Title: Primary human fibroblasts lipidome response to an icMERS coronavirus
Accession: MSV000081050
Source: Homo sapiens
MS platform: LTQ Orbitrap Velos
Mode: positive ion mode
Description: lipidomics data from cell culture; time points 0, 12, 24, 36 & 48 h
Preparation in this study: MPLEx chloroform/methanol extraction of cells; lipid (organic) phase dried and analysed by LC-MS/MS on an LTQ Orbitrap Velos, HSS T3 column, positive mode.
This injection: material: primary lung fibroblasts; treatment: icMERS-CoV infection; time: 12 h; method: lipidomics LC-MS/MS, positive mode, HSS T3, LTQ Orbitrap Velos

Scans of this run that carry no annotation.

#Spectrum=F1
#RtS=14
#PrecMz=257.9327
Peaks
52.0810 (27%), 71.0086 (25%), 93.9337 (43%), 96.9183 (22%), 117.1173 (27%)
119.9859 (28%), 121.0318 (78%), 128.0447 (28%), 128.8783 (29%), 130.1641 (30%)
140.8938 (24%), 145.9283 (26%), 150.9835 (36%), 181.0663 (62%), 201.9383 (23%)
215.0827 (41%), 216.8846 (100%), 226.1450 (76%)

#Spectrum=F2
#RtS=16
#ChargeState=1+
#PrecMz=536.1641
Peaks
98.9977 (5%), 147.0663 (14%), 149.0448 (70%), 216.2196 (6%), 221.0857 (9%)
250.1784 (6%), 270.9769 (6%), 281.0514 (100%), 291.6830 (6%), 294.9784 (6%)
299.0617 (89%), 326.9637 (12%), 338.1450 (6%), 341.0163 (13%), 344.9761 (37%)
359.0304 (7%), 415.0357 (22%), 423.8104 (7%)

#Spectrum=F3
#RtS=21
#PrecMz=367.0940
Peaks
121.0335 (9%), 122.9945 (11%), 136.8903 (9%), 152.9114 (13%), 191.1399 (7%)
241.0450 (7%), 251.8177 (6%), 261.1810 (6%), 264.8629 (9%), 277.0239 (6%)
293.1710 (8%), 304.3424 (7%), 307.1966 (16%), 308.9813 (100%), 338.9067 (6%)
340.0134 (31%), 341.8208 (6%), 349.2108 (45%)

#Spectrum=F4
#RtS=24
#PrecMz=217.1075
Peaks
128.9473 (18%), 133.0339 (7%), 141.9977 (5%), 147.1867 (12%), 149.1623 (5%)
155.0145 (82%), 157.0128 (24%), 159.1577 (5%), 160.0767 (11%), 173.1210 (94%)
174.9578 (12%), 176.0713 (19%), 188.1611 (5%), 199.2030 (100%), 203.2438 (10%)
204.2383 (10%)

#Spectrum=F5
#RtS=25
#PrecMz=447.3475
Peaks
99.0887 (14%), 112.9143 (11%), 141.0130 (83%), 148.9975 (6%), 286.9617 (11%)
289.2261 (100%), 307.1205 (36%), 311.1427 (7%), 315.1268 (8%), 342.8563 (14%)
358.0311 (18%), 370.2400 (17%), 389.0590 (25%), 403.9793 (6%), 405.9059 (6%)
429.1376 (43%), 431.2546 (61%), 432.2159 (7%)

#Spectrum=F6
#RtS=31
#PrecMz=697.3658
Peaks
206.9657 (11%), 323.3486 (5%), 340.1439 (24%), 363.8401 (5%), 442.9234 (26%)
453.9330 (5%), 522.9538 (6%), 535.5510 (10%), 565.3654 (15%), 592.4510 (14%)
620.9974 (10%), 633.2103 (5%), 638.5406 (6%), 653.3770 (7%), 671.3109 (12%)
679.2433 (11%), 680.3015 (100%), 688.3438 (14%)

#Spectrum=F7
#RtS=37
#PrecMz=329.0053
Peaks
138.9278 (4%), 169.9481 (4%), 174.9930 (12%), 183.0772 (8%), 187.0563 (6%)
197.1550 (5%), 209.1139 (15%), 210.8526 (7%), 250.9974 (40%), 252.9419 (100%)
255.2253 (4%), 269.2312 (13%), 271.2799 (9%), 273.2115 (4%), 284.1219 (5%)
310.2050 (8%), 311.2399 (27%), 312.1267 (7%)

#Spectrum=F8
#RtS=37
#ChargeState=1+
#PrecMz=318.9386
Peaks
128.9592 (3%), 137.0576 (3%), 156.9459 (3%), 187.1321 (2%), 191.0652 (3%)
199.1699 (3%), 221.0001 (6%), 237.1057 (3%), 255.1530 (4%), 259.0490 (5%)
271.9383 (7%), 273.3080 (5%), 274.7584 (20%), 275.9824 (4%), 276.8487 (4%)
279.0656 (2%), 300.8955 (100%), 301.9667 (10%)

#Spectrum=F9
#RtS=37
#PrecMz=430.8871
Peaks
149.0572 (4%), 208.9867 (9%), 210.9362 (7%), 292.1476 (7%), 301.0030 (10%)
318.9561 (18%), 320.2636 (6%), 320.9519 (100%), 334.9145 (8%), 341.0973 (6%)
342.0419 (9%), 343.1223 (13%), 361.0110 (8%), 370.7808 (5%), 387.0929 (11%)
395.3669 (5%), 412.2528 (4%), 413.1917 (14%)

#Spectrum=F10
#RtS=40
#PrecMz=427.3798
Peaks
100.9771 (5%), 110.9680 (14%), 128.9216 (18%), 141.1201 (7%), 148.9790 (4%)
181.0952 (4%), 185.0336 (17%), 251.2379 (3%), 269.2280 (100%), 287.3162 (27%)
295.1845 (4%), 296.2794 (3%), 309.2132 (8%), 315.1775 (26%), 350.9200 (3%)
382.7827 (4%), 409.0685 (8%), 418.7214 (5%)

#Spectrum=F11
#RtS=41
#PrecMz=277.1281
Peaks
104.9265 (12%), 113.0808 (10%), 147.1815 (12%), 148.9720 (23%), 191.0684 (25%)
193.1817 (16%), 202.8108 (84%), 215.1019 (16%), 216.9648 (31%), 221.1463 (18%)
230.9806 (69%), 232.8793 (18%), 235.1738 (16%), 241.2650 (15%), 242.1627 (25%)
254.9281 (16%), 258.9713 (100%), 260.0563 (29%)

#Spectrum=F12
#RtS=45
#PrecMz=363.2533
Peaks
99.0203 (4%), 115.9486 (5%), 124.9399 (3%), 162.9489 (6%), 186.2208 (5%)
231.9157 (9%), 247.1610 (16%), 256.1995 (7%), 265.1461 (10%), 276.2505 (4%)
278.8148 (7%), 285.2147 (5%), 290.8590 (6%), 303.0357 (23%), 305.9671 (4%)
320.8999 (10%), 326.9097 (3%), 344.9619 (100%)

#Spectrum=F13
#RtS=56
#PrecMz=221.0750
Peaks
85.0005 (9%), 95.0878 (40%), 119.1568 (6%), 161.1115 (22%), 163.1178 (14%)
178.9340 (3%), 203.1264 (100%), 204.0119 (10%)

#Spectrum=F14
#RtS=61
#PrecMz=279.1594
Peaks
149.0235 (100%)

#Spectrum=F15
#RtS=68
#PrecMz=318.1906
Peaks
115.0000 (5%), 139.0519 (5%), 155.0200 (12%), 157.8332 (7%), 179.2109 (4%)
191.2155 (15%), 225.1673 (7%), 234.0820 (11%), 243.1730 (9%), 258.0971 (10%)
258.9712 (10%), 273.2315 (11%), 274.1270 (3%), 275.0316 (13%), 282.2434 (5%)
300.1014 (38%), 301.0426 (100%), 301.8037 (5%)

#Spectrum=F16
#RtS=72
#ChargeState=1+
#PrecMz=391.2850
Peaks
71.0162 (18%), 113.0208 (38%), 148.8893 (87%), 166.9519 (13%), 253.2724 (2%)
261.1046 (19%), 279.1178 (100%), 280.0716 (2%), 288.8123 (3%), 331.1125 (2%)
348.9700 (2%), 368.9550 (2%), 373.3272 (11%)

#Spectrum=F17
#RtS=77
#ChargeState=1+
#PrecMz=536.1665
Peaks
147.0650 (11%), 149.0450 (35%), 167.0554 (9%), 177.8116 (7%), 221.0842 (13%)
281.0513 (100%), 299.0620 (83%), 326.7444 (6%), 341.0154 (10%), 344.0499 (5%)
344.9748 (19%), 347.6753 (6%), 359.0306 (19%), 389.9351 (6%), 415.0371 (47%)
495.8447 (6%), 511.0843 (6%), 515.6964 (6%)

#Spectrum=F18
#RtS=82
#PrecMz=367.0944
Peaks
175.1812 (4%), 193.2056 (4%), 207.1595 (3%), 263.0596 (3%), 279.0215 (6%)
283.0399 (6%), 284.8878 (3%), 293.2805 (3%), 308.0487 (4%), 309.0242 (100%)
321.3909 (12%), 323.2165 (10%), 331.2871 (6%), 332.1946 (3%), 339.0949 (6%)
340.0996 (36%), 341.1737 (3%), 349.1342 (24%)

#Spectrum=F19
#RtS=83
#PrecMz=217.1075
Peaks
87.0940 (3%), 129.0053 (4%), 130.0180 (17%), 155.1225 (11%), 157.0379 (9%)
158.0486 (9%), 159.1172 (3%), 173.0851 (61%), 175.9747 (30%), 199.1373 (100%)

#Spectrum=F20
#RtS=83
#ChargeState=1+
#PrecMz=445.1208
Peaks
292.3654 (2%), 341.1445 (5%), 369.4189 (3%), 384.8903 (8%), 387.3402 (4%)
400.8629 (4%), 409.2274 (3%), 427.2365 (11%), 429.1807 (100%), 436.9298 (5%)

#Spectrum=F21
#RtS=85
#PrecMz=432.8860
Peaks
137.0304 (13%), 157.0891 (8%), 275.1858 (10%), 289.2127 (9%), 305.1406 (10%)
314.2489 (13%), 318.9522 (27%), 320.9745 (100%), 323.0057 (60%), 345.0556 (12%)
369.2407 (20%), 371.3326 (9%), 372.2644 (15%), 387.3307 (9%), 407.0379 (11%)
414.7372 (46%), 415.3708 (86%), 416.3704 (19%)

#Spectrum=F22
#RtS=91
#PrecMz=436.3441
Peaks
137.1282 (4%), 184.9418 (4%), 218.1082 (9%), 307.0900 (7%), 318.0812 (5%)
322.9694 (14%), 328.1232 (4%), 362.3232 (4%), 373.0724 (6%), 377.9536 (4%)
382.0952 (10%), 391.3424 (100%), 393.1013 (8%), 395.1903 (6%), 401.0210 (4%)
410.3762 (5%), 418.0488 (25%), 419.2336 (18%)

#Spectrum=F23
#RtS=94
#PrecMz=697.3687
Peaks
340.1921 (9%), 342.3856 (8%), 369.3366 (7%), 451.2092 (11%), 534.2366 (5%)
585.6760 (7%), 615.4213 (8%), 639.6674 (15%), 653.5060 (11%), 655.3467 (11%)
671.0964 (9%), 679.5068 (24%), 680.4964 (100%)

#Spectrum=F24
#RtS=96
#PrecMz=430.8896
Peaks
208.9161 (9%), 211.0298 (7%), 234.2285 (5%), 281.1862 (4%), 319.1145 (15%)
320.9705 (100%), 321.7871 (11%), 342.0934 (8%), 343.1445 (24%), 355.1749 (4%)
367.1655 (17%), 368.2418 (5%), 371.1236 (8%), 371.9388 (6%), 387.4299 (4%)
395.2299 (13%), 413.1172 (23%), 414.0570 (9%)

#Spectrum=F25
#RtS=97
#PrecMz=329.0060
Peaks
113.0440 (4%), 175.1013 (10%), 177.0254 (12%), 201.1113 (7%), 209.2069 (11%)
245.1382 (4%), 247.0910 (5%), 251.0788 (57%), 252.9903 (100%), 255.1650 (7%)
269.3044 (5%), 283.3285 (8%), 284.9604 (4%), 287.2378 (8%), 297.2440 (6%)
301.2989 (5%), 310.3832 (4%), 311.1649 (13%)

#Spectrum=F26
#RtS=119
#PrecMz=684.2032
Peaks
221.0267 (4%), 294.1230 (3%), 295.1549 (6%), 341.0657 (17%), 355.1065 (16%)
429.1583 (100%), 564.4552 (7%), 576.3743 (4%), 599.2399 (3%), 621.2531 (4%)
624.9058 (3%), 626.5212 (4%), 641.8989 (3%), 666.1204 (2%), 676.5053 (4%)

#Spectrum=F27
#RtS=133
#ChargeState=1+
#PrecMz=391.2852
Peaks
71.0647 (15%), 113.0325 (23%), 148.9048 (100%), 167.0264 (18%), 261.1841 (14%)
279.1021 (87%), 333.3135 (2%), 355.3917 (2%), 373.0579 (3%), 373.9975 (3%)

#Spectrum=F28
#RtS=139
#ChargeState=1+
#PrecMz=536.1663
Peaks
122.1120 (7%), 136.9231 (6%), 147.0654 (11%), 149.0448 (45%), 167.8571 (6%)
221.0876 (8%), 223.0627 (13%), 238.9553 (6%), 239.0935 (9%), 281.0514 (100%)
299.0619 (93%), 341.0129 (13%), 344.9747 (25%), 359.0228 (13%), 415.0365 (56%)
444.7156 (7%)

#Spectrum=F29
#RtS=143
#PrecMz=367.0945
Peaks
99.9382 (7%), 134.8610 (3%), 179.1093 (3%), 233.1965 (5%), 270.0978 (4%)
274.9243 (3%), 306.8934 (4%), 307.7594 (3%), 308.9924 (100%), 321.2713 (6%)
322.0516 (5%), 324.0079 (4%), 337.0221 (3%), 339.0157 (3%), 340.1194 (31%)
341.8925 (4%), 349.2290 (13%), 351.2522 (4%)

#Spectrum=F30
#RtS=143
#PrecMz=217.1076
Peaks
99.0349 (6%), 111.0048 (4%), 155.1130 (60%), 157.8092 (22%), 159.1023 (3%)
171.1008 (4%), 173.0459 (100%), 175.9600 (12%), 189.1967 (9%), 199.0756 (86%)
200.0162 (15%)
